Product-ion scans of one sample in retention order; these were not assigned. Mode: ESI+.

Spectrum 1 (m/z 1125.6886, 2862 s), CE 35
# above 25% of base peak
1066.6157	1067.6512
# 5-25%
995.6613	1106.7151	1107.7009

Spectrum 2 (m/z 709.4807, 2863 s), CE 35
# above 25% of base peak
596.4022	597.5651
# below 5%
614.5627	691.3871

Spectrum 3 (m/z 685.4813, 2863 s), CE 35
# above 25% of base peak
346.1724	383.2029	430.0900	461.2198	473.0745	512.9590	573.5247	587.1570	625.6997	626.5101	627.4285	629.5301	639.1751	655.5672	666.4557	667.7277
# 5-25%
425.8055	522.3440

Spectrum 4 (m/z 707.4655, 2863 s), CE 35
# above 25% of base peak
595.5314
# 5-25%
451.2520	573.1634

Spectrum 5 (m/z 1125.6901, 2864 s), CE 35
# above 25% of base peak
1066.7104	1067.6801
# 5-25%
995.4934	996.6997	1065.8823	1106.7087	1107.7554
# below 5%
1097.6808

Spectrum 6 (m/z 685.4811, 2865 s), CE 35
# above 25% of base peak
200.1449	387.3151	432.2562	473.5547	524.2431	535.6070	557.5900	559.8068	568.5391	573.4503	587.5427	597.6506	603.5112	625.5599	626.5915	627.6013
# 5-25%
532.3674	628.3564

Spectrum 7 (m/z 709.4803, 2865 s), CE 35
# above 25% of base peak
597.5228
# 5-25%
596.6531	691.2831

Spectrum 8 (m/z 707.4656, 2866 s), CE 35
# above 25% of base peak
595.5371
# 5-25%
573.6703	577.4269	613.5343	675.5140

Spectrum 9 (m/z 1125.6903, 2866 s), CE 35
# above 25% of base peak
1066.6333	1067.6716
# 5-25%
995.6323	1106.7017	1107.7023

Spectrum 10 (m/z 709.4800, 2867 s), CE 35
# above 25% of base peak
597.5172
# 5-25%
596.4129	611.3478	691.5213
# below 5%
561.2883	693.5917

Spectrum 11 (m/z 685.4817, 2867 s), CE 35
# above 25% of base peak
287.3597	317.2092	323.1617	349.1603	377.3293	405.1945	430.0297	439.4375	441.2882	454.6608	473.3010	519.2959	543.6945	587.5361	599.1392	626.6301	667.4960
# 5-25%
641.3096

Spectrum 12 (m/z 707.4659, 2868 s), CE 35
# above 25% of base peak
595.4980
# 5-25%
539.4251	613.4907

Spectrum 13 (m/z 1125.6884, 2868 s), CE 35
# above 25% of base peak
1066.7296	1067.6565	1106.6716
# 5-25%
995.5941	1066.0244	1107.8065
# below 5%
996.6432	1038.6577	1096.6304

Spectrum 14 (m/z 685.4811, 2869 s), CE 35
# above 25% of base peak
317.3051	334.3196	347.8531	455.4406	573.1729	587.4850	604.4289	605.6639	627.3021	657.4731	666.5308
# 5-25%
362.3922	377.2065	429.2604	474.3511	610.4562	653.5036	669.3877

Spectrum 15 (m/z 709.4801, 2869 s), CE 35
# above 25% of base peak
596.4776	597.5848
# 5-25%
467.1276	561.3455	595.4755	611.3984	614.5514	690.9398
# below 5%
327.3197	578.7447	638.5843

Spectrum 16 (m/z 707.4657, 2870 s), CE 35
# above 25% of base peak
595.6067
# 5-25%
595.0006	689.3501
# below 5%
317.3082	609.3234

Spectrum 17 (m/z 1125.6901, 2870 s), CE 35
# above 25% of base peak
1066.6997	1067.6642	1106.6863
# 5-25%
995.6786	1066.0948	1107.7378
# below 5%
1038.6143	1096.6530

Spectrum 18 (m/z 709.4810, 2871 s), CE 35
# above 25% of base peak
597.6398
# 5-25%
596.3892	597.0173	691.4094

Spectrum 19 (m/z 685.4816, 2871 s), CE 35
# above 25% of base peak
484.2358	587.5453	625.4716	653.5587	666.3944	667.6891
# 5-25%
229.0642	365.2164	373.2434	415.4034	465.2923	517.6207	523.4572	585.2181	605.7015	621.1221	641.2535	643.0435

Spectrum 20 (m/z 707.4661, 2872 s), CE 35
# above 25% of base peak
595.5488
# below 5%
613.5140

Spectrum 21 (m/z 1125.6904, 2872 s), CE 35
# above 25% of base peak
1066.8448	1067.7345
# 5-25%
995.6875	996.7267	1066.1541	1106.6597	1107.7045
# below 5%
1097.6929

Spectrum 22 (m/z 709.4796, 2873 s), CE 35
# above 25% of base peak
596.4949	597.5812
# 5-25%
352.3193	614.3822	663.5312	691.4092
# below 5%
336.4025	390.3643	509.2047

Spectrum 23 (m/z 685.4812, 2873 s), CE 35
# above 25% of base peak
257.2373	349.2317	381.7245	433.4022	473.2772	556.1465	573.3276	587.4247	613.0222	621.4394	625.7148	653.4024	657.4728	666.1048	667.5074	669.0601
# 5-25%
385.2199	605.7040

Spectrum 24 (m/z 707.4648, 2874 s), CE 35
# above 25% of base peak
595.5430
# 5-25%
591.5147	609.4234

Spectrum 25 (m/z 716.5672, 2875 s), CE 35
# above 25% of base peak
465.3271	466.2991	491.2239	492.3265	554.3694	575.5621
# 5-25%
341.1554	405.7097	459.2568	493.1031	532.3804	573.5338	618.5685	698.4771	700.1783
# below 5%
437.6902	476.4268	603.2708

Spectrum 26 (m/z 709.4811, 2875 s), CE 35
# above 25% of base peak
596.4655	597.5343
# 5-25%
317.0300	367.3961	465.2000	476.5226	494.0993	500.3658	505.4344	579.2292	611.5029	638.4772	691.5901
# below 5%
309.3656	370.4565	613.9234	676.3887

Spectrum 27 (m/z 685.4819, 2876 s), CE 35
# above 25% of base peak
319.1663	401.1997	473.9889	573.5391	625.3557	653.2405
# 5-25%
266.9621	395.3049	425.2968	447.4556	459.2534	461.5454	485.1862	515.1224	533.2878	535.5950	574.4839	648.5573

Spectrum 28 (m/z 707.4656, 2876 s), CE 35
# above 25% of base peak
595.5214
# 5-25%
577.5320	689.3198
# below 5%
497.1141	539.7011	573.4307	613.4712

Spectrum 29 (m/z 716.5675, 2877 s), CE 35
# above 25% of base peak
466.3134	491.1976	492.2626
# 5-25%
455.3455	465.2950	554.6017	657.4636

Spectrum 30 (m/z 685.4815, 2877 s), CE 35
# above 25% of base peak
443.4593	474.0383	476.2419	573.4398	587.6271	622.3544	625.5765	626.5820
# 5-25%
308.1779	414.3605	426.2188	569.2886	583.3417	615.8278	639.2194	640.0496	643.0320	657.0439

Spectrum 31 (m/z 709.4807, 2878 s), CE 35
# above 25% of base peak
597.5582
# 5-25%
352.8335	510.3698	523.5283	596.4694	611.4010	691.0466	691.7617
# below 5%
541.1167	692.8458

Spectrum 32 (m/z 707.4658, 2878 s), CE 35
# above 25% of base peak
595.5154
# 5-25%
573.2377	613.4954
# below 5%
539.4195	609.4755

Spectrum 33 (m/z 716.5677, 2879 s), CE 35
# above 25% of base peak
465.2573	466.2353	491.3175	492.3339
# 5-25%
618.3271
# below 5%
575.6575	589.8993

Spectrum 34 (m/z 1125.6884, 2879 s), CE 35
# above 25% of base peak
1066.6323	1067.6338
# 5-25%
995.5400	1106.7068	1107.7280

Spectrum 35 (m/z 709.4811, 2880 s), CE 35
# above 25% of base peak
596.8060	597.6252	691.4092
# 5-25%
211.1738	406.3821	435.3757	473.2354	500.5184	510.3690	579.6440	611.4628	638.5137
# below 5%
374.9774	523.4691

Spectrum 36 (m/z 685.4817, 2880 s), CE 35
# above 25% of base peak
251.1511	429.2795	455.4683	461.2765	487.1008	499.4926	528.3204	557.3963	569.3354	573.3918	599.4152	626.3907	658.2914	667.5840
# 5-25%
472.9432	502.5259	531.7110	536.4255

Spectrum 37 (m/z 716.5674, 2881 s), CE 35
# above 25% of base peak
465.3063	466.3893	491.2913	492.2818
# 5-25%
307.0882	493.2647	554.1844	575.6328
# below 5%
260.8410	467.5059	573.4820	604.2408

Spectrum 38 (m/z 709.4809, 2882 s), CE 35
# above 25% of base peak
596.4254	597.5945
# 5-25%
510.2491	574.8416	578.7795	595.2742	611.3443	615.6624	690.3516	691.6722
# below 5%
276.0214	614.8455

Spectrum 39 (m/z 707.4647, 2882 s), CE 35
# above 25% of base peak
595.6227
# 5-25%
352.2719	521.5678	609.3570	613.4251
# below 5%
539.6070

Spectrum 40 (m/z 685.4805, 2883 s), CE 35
# above 25% of base peak
345.3663	375.3704	387.3438	573.4582	583.6737	587.3585	628.2566	651.5038	667.0051	667.7234
# 5-25%
193.0515	434.1703	473.5464	497.3220	605.5285	614.3311	626.7176	649.2169

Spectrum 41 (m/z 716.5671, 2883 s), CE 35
# above 25% of base peak
465.3381	466.3321	491.2846	492.2042
# 5-25%
319.0335	554.0197	573.4058	574.5328	575.6000	618.5258
# below 5%
439.3527	554.7651	604.6647	646.5895	698.6492

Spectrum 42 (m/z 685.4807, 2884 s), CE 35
# above 25% of base peak
317.1305	429.2415	557.3487	573.5243	586.9531	626.0768
# 5-25%
251.2255	313.3398	347.4117	484.5132	505.2515	517.9100	572.5486	587.6067	635.6241	638.3574	666.7824	673.3232

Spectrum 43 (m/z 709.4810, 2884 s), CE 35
# above 25% of base peak
596.7477	597.5477
# 5-25%
335.3814	423.2249	442.5403	497.3885	507.2715	514.5320	578.4363	611.2177	614.6807	691.5529
# below 5%
283.3386	616.1687

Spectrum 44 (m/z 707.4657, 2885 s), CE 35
# above 25% of base peak
595.4621
# 5-25%
689.1463	690.3477
# below 5%
573.5030

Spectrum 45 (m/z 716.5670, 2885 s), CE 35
# above 25% of base peak
491.2690	492.4557
# 5-25%
465.3054	466.2912	493.3536	575.5675	618.4648
# below 5%
554.5082	622.5042

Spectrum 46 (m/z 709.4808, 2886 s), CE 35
# above 25% of base peak
596.4305	597.5941
# 5-25%
349.3746	352.3384	486.2648	499.4360	538.6692	540.6265	574.6668	579.5906	611.2594	614.7128	638.2037	690.4332	691.5792
# below 5%
331.3854	507.5519	609.4734

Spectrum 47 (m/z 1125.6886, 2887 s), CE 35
# above 25% of base peak
1066.7231	1067.6416	1106.6907
# 5-25%
995.6355	996.6003	1066.0516	1107.6857
# below 5%
1038.6909	1096.6377

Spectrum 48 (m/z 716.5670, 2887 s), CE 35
# above 25% of base peak
466.2906	491.3403	492.4227
# 5-25%
465.1719	467.4821	544.4835	554.0518	554.7448	573.5137	597.2394	622.1879
# below 5%
447.1215	519.0425	604.2829

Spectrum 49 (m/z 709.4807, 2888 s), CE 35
# above 25% of base peak
596.4864	597.5593
# 5-25%
410.3575	510.2811	614.7794	690.6326
# below 5%
453.0324	578.4290

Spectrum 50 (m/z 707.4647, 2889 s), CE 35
# above 25% of base peak
595.5684
# below 5%
613.6347

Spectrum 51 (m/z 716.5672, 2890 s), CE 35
# above 25% of base peak
465.3052	466.3809	491.3582	492.3602	554.5470	573.6406	626.1506
# 5-25%
247.0780	375.2410	390.3099	419.3412	467.4744	503.3060	536.2570	605.0223	643.4398	697.3242	698.8297

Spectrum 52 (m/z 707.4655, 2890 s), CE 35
# above 25% of base peak
595.4529
# 5-25%
609.4215	613.5780

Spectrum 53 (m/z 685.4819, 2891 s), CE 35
# above 25% of base peak
513.5864	573.2825	667.3901
# 5-25%
390.8784	425.5188	441.3730	467.3096	475.3090	571.5543	587.2029	599.4805	605.6485	625.3718	641.1694	643.1556	664.4577
# below 5%
570.6463

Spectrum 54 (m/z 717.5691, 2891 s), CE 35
# above 25% of base peak
439.1324	492.5435	493.4230	555.2422	576.4802	595.1641	619.4719	700.4734
# 5-25%
325.0427	341.1558	429.9049	480.8954	491.2123	506.3596	597.5946	602.8301	604.5956	628.4340

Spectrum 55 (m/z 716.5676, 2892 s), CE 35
# above 25% of base peak
554.3642	573.6530
# 5-25%
466.4789	491.2341	492.2130	504.3423	536.6308	575.0031	575.6715
# below 5%
699.0522

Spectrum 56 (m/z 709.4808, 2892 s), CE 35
# above 25% of base peak
596.6578	597.5513
# 5-25%
474.5432	497.3993	575.6205	611.4014	677.4626	691.4725
# below 5%
548.1638	579.5731	692.5350

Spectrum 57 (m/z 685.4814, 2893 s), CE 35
# above 25% of base peak
390.8638	420.4409	431.3749	557.7860	573.4990	582.2238	605.5773	625.5867	626.4369	666.7100	667.3793
# 5-25%
427.6948	429.3378	430.2075	569.8285	586.4068	656.6952	669.1259

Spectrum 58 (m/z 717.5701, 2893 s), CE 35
# above 25% of base peak
493.3615	555.3798	574.4180	575.8467	605.5941	619.6083
# 5-25%
407.1807	430.2687	475.5703	478.9117	513.3389	536.6782	576.9253	597.3723	599.6789	607.1868	631.1906	644.4868

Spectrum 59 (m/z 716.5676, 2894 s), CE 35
# above 25% of base peak
466.0497	492.2442	502.3126	503.4640	536.5790	554.5737	573.4067	575.0515	604.4965	618.1771	700.0250
# 5-25%
224.2467	334.2244	432.2309	459.3613	611.0179	658.3356	688.5493

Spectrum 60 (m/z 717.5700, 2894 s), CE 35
# above 25% of base peak
351.3992	503.3344	555.5242	573.8295	605.5977	619.5533	637.4311	647.4044	699.9512
# 5-25%
371.3146	461.0185	492.3875	505.3607	591.6530	596.5877	597.6104	603.3123	631.4620

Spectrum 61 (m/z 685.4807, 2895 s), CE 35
# above 25% of base peak
299.1246	317.2418	429.2817	473.5787	513.4670	573.4533	641.0728	649.6304	666.7319
# 5-25%
461.9460	463.3072	477.3481	523.7234	555.6514	584.4746	595.1944	625.6508	658.1201

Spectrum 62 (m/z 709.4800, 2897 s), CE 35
# above 25% of base peak
596.4015	597.5242	691.2858
# 5-25%
411.2073	455.2247	578.7218	595.3107	611.4084	614.7961	629.3414	638.5460
# below 5%
352.3480	575.1996	665.6693

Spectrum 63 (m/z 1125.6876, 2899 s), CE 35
# above 25% of base peak
1066.5796	1067.6735	1107.7246
# 5-25%
995.7026	996.6255	1106.6260

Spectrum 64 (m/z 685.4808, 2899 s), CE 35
# above 25% of base peak
317.0761	332.8065	447.3673	463.2226	473.3320	501.1436	502.1518	515.3470	582.4901	601.0814	615.0711	626.1412	626.8041	642.8421	649.7909	653.4378	666.4885	667.4349

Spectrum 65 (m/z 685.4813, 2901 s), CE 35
# above 25% of base peak
313.3136	373.2979	430.4776	573.6348	587.7048	605.5178	627.4193	667.5275	669.4745
# 5-25%
341.1458	347.2667	386.8091	504.8072	523.7263	541.0085	600.8448	626.6469	639.5605

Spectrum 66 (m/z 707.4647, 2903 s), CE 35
# above 25% of base peak
595.4467

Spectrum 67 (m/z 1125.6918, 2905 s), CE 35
# above 25% of base peak
1066.7023	1067.6532	1106.6686
# 5-25%
995.6541	1065.9247	1107.7164

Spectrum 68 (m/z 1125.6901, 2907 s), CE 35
# above 25% of base peak
1066.1298	1066.7498	1067.6501	1107.7100
# 5-25%
995.7406	996.7354	1096.7991	1106.7148
# below 5%
1038.6367	1039.7010

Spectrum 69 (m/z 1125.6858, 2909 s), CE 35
# above 25% of base peak
1066.6143	1067.6973
# 5-25%
995.6606	1106.6631	1107.6409

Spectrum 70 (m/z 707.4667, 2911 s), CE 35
# above 25% of base peak
595.5107
# 5-25%
689.4988
# below 5%
613.4591

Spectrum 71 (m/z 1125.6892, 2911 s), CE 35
# above 25% of base peak
1066.7456	1067.6625	1106.6770
# 5-25%
995.7079	1066.0476	1107.6719

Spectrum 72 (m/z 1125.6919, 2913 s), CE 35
# above 25% of base peak
1066.6346	1067.6604
# 5-25%
995.6735	1106.6750	1107.7136
# below 5%
996.7434

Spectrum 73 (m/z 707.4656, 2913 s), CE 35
# above 25% of base peak
595.5768
# 5-25%
576.9900	613.6238	689.5069	690.4866
# below 5%
437.4343	594.4485

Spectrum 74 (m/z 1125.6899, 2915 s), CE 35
# above 25% of base peak
1066.6426	1067.6638	1107.7322
# 5-25%
995.6689	996.7258	1106.6932
# below 5%
1039.6910

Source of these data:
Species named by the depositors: Brassica oleracea var. capitata
Instrument: LTQ-FT (Thermo Fisher Scientific)
Run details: organism: Brassica oleracea var. capitata; tissue: leaf; cultivar: Satsukiou
Title: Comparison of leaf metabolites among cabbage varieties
